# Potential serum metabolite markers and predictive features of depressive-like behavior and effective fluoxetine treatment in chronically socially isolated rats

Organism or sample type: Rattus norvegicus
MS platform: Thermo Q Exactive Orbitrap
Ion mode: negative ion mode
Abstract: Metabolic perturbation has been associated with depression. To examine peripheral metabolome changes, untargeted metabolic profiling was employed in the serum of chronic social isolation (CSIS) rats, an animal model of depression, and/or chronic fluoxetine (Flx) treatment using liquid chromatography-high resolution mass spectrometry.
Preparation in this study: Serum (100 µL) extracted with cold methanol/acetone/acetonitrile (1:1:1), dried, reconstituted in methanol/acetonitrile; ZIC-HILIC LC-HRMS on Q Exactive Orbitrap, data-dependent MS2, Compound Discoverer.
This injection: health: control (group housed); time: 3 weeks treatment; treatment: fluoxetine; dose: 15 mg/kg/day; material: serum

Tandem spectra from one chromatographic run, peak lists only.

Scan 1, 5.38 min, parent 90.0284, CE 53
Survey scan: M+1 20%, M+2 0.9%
mz = [50.1367, 52.2887, 68.1193, 72.0174, 90.0285]
intensity = [3, 3, 3, 5, 100]

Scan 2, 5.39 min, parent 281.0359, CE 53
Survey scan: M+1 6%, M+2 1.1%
mz = [70.0524, 70.0760, 91.9733, 110.8860, 112.9202, 177.0662, 243.0624]
intensity = [28, 28, 51, 24, 27, 29, 100]

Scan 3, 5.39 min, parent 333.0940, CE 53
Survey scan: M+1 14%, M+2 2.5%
mz = [62.8887, 89.0251, 176.9932, 240.9275]
intensity = [14, 100, 18, 20]

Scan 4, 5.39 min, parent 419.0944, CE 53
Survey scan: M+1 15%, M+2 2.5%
mz = [80.0712, 87.0094, 91.9739, 143.8451, 181.1003, 383.7686]
intensity = [61, 64, 100, 53, 69, 61]

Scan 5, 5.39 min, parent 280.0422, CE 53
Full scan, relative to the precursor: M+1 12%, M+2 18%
mz = [57.9543, 62.6382, 90.5420, 124.2723, 127.5594, 138.4347, 170.9204, 243.5892, 248.6974]
intensity = [74, 64, 75, 75, 100, 97, 84, 87, 92]

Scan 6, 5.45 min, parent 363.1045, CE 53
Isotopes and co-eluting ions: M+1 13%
mz = [62.0215, 91.9757, 119.0364, 119.9164, 123.8853, 223.2521, 250.8940, 262.8203, 278.9615]
intensity = [66, 65, 100, 64, 69, 88, 87, 68, 80]

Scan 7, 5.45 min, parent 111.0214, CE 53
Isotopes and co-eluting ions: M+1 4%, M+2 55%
mz = [70.0693, 73.5721, 91.9755, 111.0214]
intensity = [16, 19, 44, 100]

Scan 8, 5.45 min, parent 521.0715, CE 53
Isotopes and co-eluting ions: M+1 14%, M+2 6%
mz = [91.9743, 95.0150, 102.9442, 123.0104, 174.2165, 182.0231, 182.1145, 197.0459, 222.1729]
intensity = [78, 100, 41, 80, 40, 56, 38, 53, 46]

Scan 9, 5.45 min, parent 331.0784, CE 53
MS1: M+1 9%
mz = [53.9939, 87.0091, 91.9762, 202.2195, 218.0332]
intensity = [54, 100, 80, 56, 54]

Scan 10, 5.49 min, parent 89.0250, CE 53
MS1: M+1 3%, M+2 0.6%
mz = [71.0140, 87.0095, 89.0251]
intensity = [2, 2, 100]

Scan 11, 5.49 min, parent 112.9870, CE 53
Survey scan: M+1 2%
mz = [62.5926, 65.4617, 68.9958, 69.0346, 84.2805, 98.3337, 107.4842]
intensity = [5, 6, 100, 11, 6, 6, 6]

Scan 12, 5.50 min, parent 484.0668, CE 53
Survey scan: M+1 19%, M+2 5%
mz = [85.0609, 91.9733, 159.0336, 160.0417, 435.4213]
intensity = [31, 58, 87, 100, 32]
